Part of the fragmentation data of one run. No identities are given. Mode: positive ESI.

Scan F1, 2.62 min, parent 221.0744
{"Mz": [221.074,140.959,94.958,211.035,193.087,186.088], "height": [100,16,3,3,3,2]}

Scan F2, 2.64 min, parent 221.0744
{"Mz": [203.170,178.185,189.181,185.209,177.091,90.035,133.059,191.018,125.013,175.093,121.847,140.859,175.845], "height": [100,32,20,13,13,11,10,8,8,7,6,5,4]}

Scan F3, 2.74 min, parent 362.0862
{"Mz": [135.955,344.142,317.179,299.168,345.240,330.279,304.049,306.210,259.289,318.208,327.182,199.220,298.209,270.338,255.145,228.024,334.257,188.985], "height": [100,65,51,37,26,13,8,7,6,6,6,6,5,5,5,4,4,4]}

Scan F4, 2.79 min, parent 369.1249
{"Mz": [160.028,161.980,161.003,208.062,337.128,336.161,209.074,233.050,234.018,210.064,114.014,232.023,116.002,351.229,115.004,335.132,90.038,350.193], "height": [100,94,68,25,22,22,17,5,5,4,4,4,3,3,2,2,2,2]}

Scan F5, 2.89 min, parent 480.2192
{"Mz": [263.028,435.281,462.324,471.956,433.328,463.317,417.310,218.071,436.420,471.214,390.850,399.325,424.277,461.512,253.185,416.354,432.464,425.238], "height": [100,91,25,19,12,12,10,8,7,5,5,5,4,4,4,4,3,3]}

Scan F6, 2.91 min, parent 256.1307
{"Mz": [174.134,196.092,238.112,195.123,192.127,224.084,239.081,210.095,158.045,156.162], "height": [100,27,12,6,3,3,2,2,1,1]}

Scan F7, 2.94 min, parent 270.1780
{"Mz": [252.147,234.122,206.143,210.108,224.161,190.131,208.131,135.986,137.025,152.093,180.130,182.103,138.076,164.121,192.084,166.121,196.062,178.100], "height": [100,43,14,14,11,7,7,7,4,3,3,3,3,3,2,2,2,2]}

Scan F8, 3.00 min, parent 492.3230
{"Mz": [418.223,362.159,363.171,417.218,361.155,474.285,364.176,436.228,306.097,380.168,169.087,113.060,419.231,245.246,165.888,204.791,377.025,317.090], "height": [100,43,26,18,18,14,8,7,7,7,6,5,5,4,4,4,4,4]}

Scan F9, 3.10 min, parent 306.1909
{"Mz": [243.055,288.275,232.100,289.193,261.208,114.999,125.004,215.019,142.979,169.156,251.077,165.099,274.217,225.170,101.045,97.073,174.044,271.178], "height": [100,86,80,42,40,36,30,24,23,22,17,13,11,7,6,6,6,6]}

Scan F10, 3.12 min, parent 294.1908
{"Mz": [231.013,276.151,100.991,123.016,220.070,181.080,121.010,277.146,131.004,98.991,259.136,248.940,275.267,266.107,258.197,111.080,165.086,141.105], "height": [100,91,41,40,34,32,22,15,9,8,5,5,5,4,3,3,3,3]}

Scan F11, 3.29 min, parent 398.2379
{"Mz": [128.953,234.918,184.073,317.073,324.151,310.171,209.079,210.080,366.159,194.087,237.111,247.099,266.109,340.877,176.880,380.736,350.098], "height": [100,58,44,37,33,22,21,20,14,13,13,11,11,10,9,8,8]}

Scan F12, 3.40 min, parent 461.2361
{"Mz": [387.281,255.154,195.117,269.260,329.211,181.030,253.201,444.393,313.212,405.372,327.230,197.104,403.241,443.356,267.176,294.800,136.990,209.135], "height": [100,62,47,45,32,30,28,25,23,21,18,17,14,14,14,13,13,12]}

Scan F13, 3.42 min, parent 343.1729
{"Mz": [255.077,195.127,211.098,269.154,123.004,243.186,137.021,225.090,343.170,251.133,265.178,197.006,181.130,237.143,283.334,285.116,326.234,183.088], "height": [100,54,37,32,28,21,17,16,13,10,10,10,10,8,8,8,6,6]}

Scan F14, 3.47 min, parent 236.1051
{"Mz": [236.105,219.102,178.063,97.088,177.055,150.032], "height": [100,17,12,7,1,1]}

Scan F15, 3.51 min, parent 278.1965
{"Mz": [215.061,260.256,181.217,261.095,233.103,192.163,115.020,196.964,137.063,246.076,236.184,156.966,215.895,110.961,128.994,117.025,243.160,214.057], "height": [100,17,11,7,5,3,3,3,2,2,2,2,1,1,1,1,1,1]}

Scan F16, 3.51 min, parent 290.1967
{"Mz": [128.953,144.928,236.107,272.322,174.071], "height": [100,97,27,18,17]}

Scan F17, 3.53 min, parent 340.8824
{"Mz": [128.953,234.918,162.050,193.086,242.819,255.012,217.990], "height": [100,16,2,2,2,2,2]}

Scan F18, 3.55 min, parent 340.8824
{"Mz": [323.212,267.077,309.272,162.063,307.179,191.115,227.222,296.295,257.264,311.089,138.145,83.093,137.139,95.109,253.306,231.152,193.208,292.994], "height": [100,50,23,22,22,21,19,14,14,13,12,12,10,10,8,8,8,8]}

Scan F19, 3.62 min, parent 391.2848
{"Mz": [148.932,279.118,166.973,261.227,71.063,373.215,306.106,374.146,303.985,277.839,265.295,318.193,309.018,320.088,347.669,327.350], "height": [100,91,31,18,10,4,3,2,2,2,2,1,1,1,1,1]}

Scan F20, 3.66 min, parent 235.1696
{"Mz": [219.120,217.249,179.050,97.107,178.119,118.048,113.093,191.143,206.886,128.987,137.834,95.087,121.042,189.199,177.179,147.032,219.770], "height": [100,98,32,25,22,12,12,11,10,7,7,7,6,5,4,3,2]}

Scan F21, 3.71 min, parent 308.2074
{"Mz": [263.053,245.226,227.189,226.021,293.137,138.038,174.031,144.997,251.229,135.024,275.314,225.135,158.968,266.121,101.139,82.930,262.152,181.043], "height": [100,43,41,36,35,30,24,24,19,18,15,14,14,12,12,10,10,10]}

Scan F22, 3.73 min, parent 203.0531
{"Mz": [101.997,146.135,185.062,103.138,115.930,144.137,161.052,143.015,126.162,117.061,157.055,97.121,171.100,139.040,118.131,112.086,173.092,114.981], "height": [100,22,16,13,10,8,6,5,4,4,3,3,2,2,2,2,1,1]}

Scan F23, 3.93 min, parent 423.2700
{"Mz": [414.812,405.381,347.216,217.085,365.337,391.339,379.025,329.336,406.405,364.306,295.361,100.069,366.794,360.280,264.231,211.188,323.390,309.080], "height": [100,51,15,14,14,13,11,11,11,11,10,10,9,8,8,7,7,7]}

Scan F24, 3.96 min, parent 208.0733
{"Mz": [126.095,180.070,190.074,98.113,177.922,120.954,148.087,122.072,189.167,152.142,132.034,123.112,88.092,111.126,97.082,112.110,90.112,106.132], "height": [100,66,36,19,14,10,8,8,7,5,5,5,5,5,4,4,4,4]}

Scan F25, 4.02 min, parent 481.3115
{"Mz": [473.095,369.294,387.329,463.385,405.313,423.244,157.031,366.382,464.362,361.251,353.197,265.132,255.233,393.290,448.318,349.280,323.007,181.083], "height": [100,67,58,48,45,35,29,25,22,20,18,12,12,9,9,9,9,9]}

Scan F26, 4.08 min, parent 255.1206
{"Mz": [181.033,195.069,237.120,122.961,140.043,136.966,197.035,209.135,199.112,138.004,219.159,238.182,223.225,167.137,180.012,198.127,213.132,177.114], "height": [100,51,45,42,42,31,9,8,6,6,5,4,3,3,3,2,2,2]}

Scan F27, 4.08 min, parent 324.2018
{"Mz": [140.143,267.121,141.146,138.127,150.114,269.761,271.038,280.247,142.133,190.104], "height": [100,31,18,17,16,16,13,13,12,11]}

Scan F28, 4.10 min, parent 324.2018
{"Mz": [306.282,267.190,307.180,279.256,289.196,138.142,140.058,240.064,251.206,253.182,181.225,193.136,237.218,173.162,278.332,294.290,261.195,265.170], "height": [100,47,47,41,35,22,21,19,17,17,16,16,15,15,15,14,14,14]}

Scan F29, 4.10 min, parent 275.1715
{"Mz": [240.132,212.138,194.127,199.133,113.059,171.104,242.986,139.174,96.026,237.972,135.082,257.900,174.889], "height": [100,88,86,77,75,71,70,70,68,62,61,61,58]}

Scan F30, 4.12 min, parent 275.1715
{"Mz": [59.019,258.164,257.119,240.124,233.068,187.177,247.230,212.193,243.213,219.167,230.174,211.098,139.132,146.169,196.207,197.250,229.120,227.210], "height": [100,43,35,7,4,4,4,4,4,3,3,3,3,2,2,2,2,2]}

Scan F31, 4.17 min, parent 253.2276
{"Mz": [235.147,195.097,217.229,193.020,236.172,211.126,123.083,189.194,207.093,175.216,177.097,136.880,179.140,140.085,225.253,153.186,221.156,196.174], "height": [100,27,15,12,12,11,10,10,9,8,8,6,6,6,5,5,4,4]}

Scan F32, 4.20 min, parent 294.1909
{"Mz": [276.144,231.159,101.060,122.996,220.129,181.027,121.048,131.006,249.171,99.051,236.158,277.204,213.139,157.044,141.128,259.089,97.107,115.100], "height": [100,87,45,44,40,27,24,16,16,15,14,11,9,7,6,5,5,5]}

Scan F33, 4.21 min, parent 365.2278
{"Mz": [307.151,123.080,137.897,183.043,296.288,295.699,177.119,198.082,134.150,116.080], "height": [100,45,45,44,44,43,39,38,35,35]}

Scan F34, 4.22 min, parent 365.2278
{"Mz": [347.231,302.259,307.263,170.162,115.006,320.199,308.344,348.106,101.045,124.103,291.244,138.944,195.147,155.084,356.379,183.098,251.091,244.149], "height": [100,69,37,23,17,17,13,13,10,9,9,7,7,7,6,6,6,6]}

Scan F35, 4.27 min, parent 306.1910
{"Mz": [187.005,288.297,243.061,169.047,215.147,261.204,289.259,185.171,123.109,246.191,274.127,271.229,225.211,171.126,197.198,98.851,109.055,113.081], "height": [100,46,42,30,24,21,19,19,12,12,12,11,10,9,8,8,8,8]}

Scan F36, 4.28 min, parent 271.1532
{"Mz": [197.097,113.021,225.134,253.180,171.104,139.099,239.098,137.026,156.083,170.074,122.975,74.084,254.234,183.055,101.044,181.136,125.064,141.120], "height": [100,55,46,46,37,36,31,30,27,18,15,14,11,11,11,10,8,7]}

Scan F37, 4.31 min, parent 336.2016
{"Mz": [273.114,318.220,122.995,319.253,184.138,290.962,202.199,301.215,115.039,140.928,135.055,201.119,96.988,218.110,154.987,100.971,263.219,289.873], "height": [100,75,61,60,27,24,23,19,17,17,14,13,11,11,10,9,9,8]}

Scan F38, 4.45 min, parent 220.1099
{"Mz": [138.117,202.130,98.053,162.158,203.130,178.159,164.080,163.098,192.090,128.985,203.944,156.123,71.016,175.164,173.089,160.078,137.112,161.080], "height": [100,76,24,19,17,16,12,9,7,6,6,5,5,4,4,4,3,3]}

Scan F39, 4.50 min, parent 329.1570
{"Mz": [255.122,197.064,136.959,183.032,195.105,181.042,269.184,122.942,311.191,239.186,253.020,139.033,251.047,237.172,138.017,165.005,124.994,95.071], "height": [100,41,22,19,18,16,9,9,8,6,6,6,4,4,4,3,2,2]}

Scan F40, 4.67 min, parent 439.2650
{"Mz": [381.286,421.293,379.346,363.358,307.170,365.321,351.253,327.229,394.418,267.239,382.216,311.057,249.147,237.111,281.166,195.108,357.185,180.907], "height": [100,88,70,62,61,56,46,38,32,26,21,21,20,18,18,18,18,15]}

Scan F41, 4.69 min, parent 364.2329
{"Mz": [346.331,301.138,290.215,113.078,122.986,347.248,283.195,319.260,111.030,99.052,97.025,101.122,169.179,125.122,94.995,209.184,251.159,171.053], "height": [100,49,47,38,25,25,22,21,19,19,15,13,12,12,11,10,9,9]}

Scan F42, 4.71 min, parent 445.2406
{"Mz": [371.235,195.062,253.203,311.199,313.176,429.090,180.988,136.968,385.351,239.177,255.104,297.209,122.953,183.042,197.123,237.192,427.298,140.146], "height": [100,73,50,47,34,32,29,19,16,15,10,10,9,7,6,6,6,4]}

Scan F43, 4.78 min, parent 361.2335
{"Mz": [255.120,197.078,155.068,123.041,137.057,213.109,195.099,269.136,287.146,229.105,271.115,181.083,211.095,139.073,169.084,329.157,183.063,138.065], "height": [100,76,73,59,53,48,43,40,34,33,31,29,27,26,25,25,20,15]}

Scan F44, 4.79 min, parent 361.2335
{"Mz": [255.212,269.168,196.982,287.225,213.173,211.162,195.149,229.110,343.300,155.008,136.973,298.289,271.259,329.242,183.097,316.297,344.242,209.158], "height": [100,92,85,84,83,67,65,61,57,45,37,33,32,29,25,22,22,21]}

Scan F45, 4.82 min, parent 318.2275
{"Mz": [255.039,273.055,301.222,97.013,136.970,300.160,123.009,95.012,283.186,179.055,156.970,112.992,221.158,125.073,237.167,155.125,99.055,109.044], "height": [100,23,18,18,17,17,16,10,10,10,8,8,6,6,5,5,5,5]}

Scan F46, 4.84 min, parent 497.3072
{"Mz": [421.279,479.402,439.169,123.104,423.200,349.262,488.283,434.367,351.263,367.275,309.174,480.300,325.149,251.116,379.208,269.112,365.245,237.177], "height": [100,84,62,23,21,20,19,19,18,18,15,15,15,14,14,13,13,13]}

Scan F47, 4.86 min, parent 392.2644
{"Mz": [329.167,374.278,295.217,311.244,113.068,123.058,97.071,157.013,98.999,318.318,149.001,347.272,280.189,375.271,171.022,111.051,115.125,153.065], "height": [100,79,37,36,33,31,30,28,27,26,25,22,19,19,17,17,14,14]}

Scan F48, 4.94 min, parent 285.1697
{"Mz": [285.167,239.164,267.159,197.080,151.075,137.060,183.065,151.148,221.153,155.070,165.091,211.169,123.080,179.070,107.085,175.148,249.149,195.099], "height": [100,99,42,35,31,27,25,24,21,16,16,15,15,13,13,12,11,11]}

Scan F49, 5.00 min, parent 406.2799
{"Mz": [304.172,343.169,325.209,388.241,309.212,322.194,225.188,123.077,332.239,291.184,185.075,156.906,137.081,305.295,361.223,138.992,167.121,111.097], "height": [100,14,14,12,8,4,4,2,2,2,2,2,2,2,2,2,2,1]}

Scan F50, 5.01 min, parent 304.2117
{"Mz": [220.108,123.081,197.183,192.969,125.057,136.161,284.750], "height": [100,54,34,29,26,25,24]}

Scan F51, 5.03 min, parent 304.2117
{"Mz": [259.154,287.124,286.162,269.179,241.081,230.192,99.021,185.125,216.151,227.206,141.075,169.102,113.041,139.057,127.084,183.221,167.083,181.057], "height": [100,45,26,21,20,15,14,10,10,9,8,8,7,6,6,5,5,4]}

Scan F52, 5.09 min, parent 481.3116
{"Mz": [405.238,387.239,423.352,369.190,463.382,157.096,215.100,123.036,137.127,181.158,371.339,353.287,197.212,422.694,366.424,237.089,307.209,421.399], "height": [100,69,47,29,24,15,13,10,8,8,7,7,6,6,6,5,5,4]}

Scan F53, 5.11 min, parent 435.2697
{"Mz": [417.346,390.273,377.237,361.292,372.230,403.264,351.224,399.212,389.223,211.051,354.289,322.947,343.276,338.116,138.978,301.246,329.339,379.345], "height": [100,92,64,46,44,30,28,27,27,25,24,24,23,21,20,19,19,18]}

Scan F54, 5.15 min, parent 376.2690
{"Mz": [359.337,360.264,332.331,314.350,256.274,280.334,213.163,296.308,123.148,194.980,99.075,225.068,229.253,255.007,319.255,197.225,335.338,155.015], "height": [100,44,43,38,23,17,16,15,13,11,11,11,11,10,10,9,9,9]}

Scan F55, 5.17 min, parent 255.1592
{"Mz": [237.116,195.101,240.220,219.138,197.106,209.068,140.120,238.205,199.055,138.046,223.144,181.125,123.062,113.114,155.075,179.068,137.062,227.192], "height": [100,37,16,14,13,12,8,7,7,7,6,6,6,5,5,5,4,4]}

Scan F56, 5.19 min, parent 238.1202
{"Mz": [156.138,238.120,180.079,98.096,138.128], "height": [100,51,17,13,1]}

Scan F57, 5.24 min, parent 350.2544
{"Mz": [292.202,350.259,332.197,300.263,295.025,138.051,106.067,182.959,92.997,124.092], "height": [100,57,12,10,9,8,8,8,8,7]}

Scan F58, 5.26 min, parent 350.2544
{"Mz": [292.220,332.226,287.238,333.321,99.038,113.078,322.353,293.232,125.124,294.182,169.131,232.220,276.335,318.265,305.225,141.123,130.976,101.097], "height": [100,69,43,20,15,14,11,10,10,10,10,9,9,8,7,7,6,6]}

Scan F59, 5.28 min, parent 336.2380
{"Mz": [273.118,318.216,262.257,140.083,113.036,319.345,95.114,139.061,99.068,121.113,292.237,85.103,125.018,123.053,245.258,201.011,96.950,304.315], "height": [100,75,39,36,20,19,18,17,15,9,8,8,7,6,6,5,5,5]}

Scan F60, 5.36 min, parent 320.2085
{"Mz": [303.167,302.214,285.144,99.014,244.982,226.997,124.973,115.067,157.024,163.068,185.124,138.970,126.970,123.012,143.027,97.064,112.989,166.993], "height": [100,34,32,30,26,17,17,17,16,13,13,12,11,10,9,8,8,8]}

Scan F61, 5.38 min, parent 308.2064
{"Mz": [290.247,291.201,263.279,273.333,135.110,99.129,248.239,276.251,250.304,230.218,140.114,245.174,173.219,155.197,180.193,222.172,169.121,194.199], "height": [100,47,24,18,15,14,11,11,10,9,9,8,8,8,7,6,6,6]}

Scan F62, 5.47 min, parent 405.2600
{"Mz": [387.252,304.206,360.375,331.232,342.242,347.294,345.237,388.267,285.160,373.364,361.399,369.379,359.269,197.042,341.216,273.317,329.304,165.074], "height": [100,78,65,34,33,32,30,27,26,19,18,16,15,14,12,11,10,9]}

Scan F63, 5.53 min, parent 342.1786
{"Mz": [297.155,324.277,279.219,310.239,325.237,261.103,123.040,298.139,282.142,306.123,141.001,254.056,225.148,239.070,269.190,296.189,240.074,242.154], "height": [100,85,37,23,23,14,13,13,13,12,10,9,9,8,8,7,7,7]}

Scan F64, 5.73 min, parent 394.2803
{"Mz": [376.320,349.287,297.240,98.982,331.314,122.992,292.238,102.063,377.368,97.033,346.391,278.251,358.421,139.157,125.043,336.336,141.107,101.078], "height": [100,25,23,20,18,16,14,13,11,10,9,9,8,8,8,7,7,6]}

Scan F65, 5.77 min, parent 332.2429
{"Mz": [169.077,314.334,151.094,258.242,304.157,315.318,287.290,269.301,113.129,123.117,300.270,297.243,272.283,95.130,109.044,187.185,290.312,229.103], "height": [100,35,31,30,28,22,21,18,18,18,7,7,6,5,5,5,5,5]}

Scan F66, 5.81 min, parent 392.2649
{"Mz": [374.274,329.180,292.187,113.017,295.114,293.215,280.144,149.010,347.198,290.234,157.039,98.979,123.098,373.408,375.233,96.996,110.984,279.082], "height": [100,54,48,23,21,18,18,15,14,13,13,11,10,9,9,8,8,8]}

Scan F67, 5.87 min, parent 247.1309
{"Mz": [229.118,219.145,189.167,201.137,205.097,187.149,149.045,151.032,203.206,173.098,191.140,131.037,125.046,135.139,217.114,230.079,177.067,175.100], "height": [100,47,40,27,26,22,15,14,13,13,12,11,10,9,8,7,6,6]}

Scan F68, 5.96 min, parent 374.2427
{"Mz": [291.185,311.203,356.252,357.297,329.248,300.290,339.319,314.293,342.266,123.138,226.169,318.232,292.311,297.265,253.229,137.049,293.210,167.194], "height": [100,99,62,53,37,26,14,14,13,12,9,9,9,8,8,8,8,8]}

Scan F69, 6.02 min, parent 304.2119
{"Mz": [287.142,211.106,286.170,269.251,237.281,251.231,185.174,169.133,139.131,219.237,241.149,125.103,113.018,127.092,244.165,181.165,233.192,259.248], "height": [100,79,74,32,22,20,20,17,12,12,9,9,9,8,8,7,6,5]}

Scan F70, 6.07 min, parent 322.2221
{"Mz": [304.238,305.199,303.180,277.180,238.255,264.283,221.165,220.245,290.309,271.266,287.274,276.317,248.225,141.037,259.152,249.211,157.110,208.123], "height": [100,40,24,23,16,14,13,11,11,8,7,7,6,6,5,5,5,5]}

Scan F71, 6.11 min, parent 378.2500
{"Mz": [360.228,292.202,332.233,277.155,286.155,304.201,262.118,318.181,276.171], "height": [100,40,8,5,2,2,2,2,1]}

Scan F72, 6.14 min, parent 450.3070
{"Mz": [392.341,432.328,387.250,433.351,405.190,292.262,122.982,369.397,372.358,415.378,404.087,391.331,418.361,393.292,405.897,390.303,376.360,414.253], "height": [100,33,28,11,11,9,8,8,8,7,6,6,5,5,5,4,4,4]}

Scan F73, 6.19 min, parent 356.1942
{"Mz": [338.289,339.252,293.271,311.341,300.172,310.368,312.293,254.266,324.288,243.194,296.321,258.189,299.202,321.331,186.112,325.340,183.199,169.166], "height": [100,82,51,41,34,25,20,19,17,16,16,15,15,12,11,10,10,9]}

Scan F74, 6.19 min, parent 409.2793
{"Mz": [362.239,261.155,292.200,293.205,260.152,333.235,361.234,291.194,335.183,349.199,373.229,364.224,392.252,140.144,332.234,346.205,277.140,128.954], "height": [100,67,58,51,39,24,24,11,9,8,8,6,6,5,4,4,4,4]}

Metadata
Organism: Homo sapiens
Mass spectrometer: LTQ Orbitrap Velos
Preparation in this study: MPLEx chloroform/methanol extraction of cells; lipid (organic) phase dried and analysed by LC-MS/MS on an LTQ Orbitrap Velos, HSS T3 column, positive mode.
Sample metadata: material: primary lung fibroblasts; method: lipidomics LC-MS/MS, positive mode, HSS T3, LTQ Orbitrap Velos; treatment: icMERS-CoV infection; time: 0 h
Title: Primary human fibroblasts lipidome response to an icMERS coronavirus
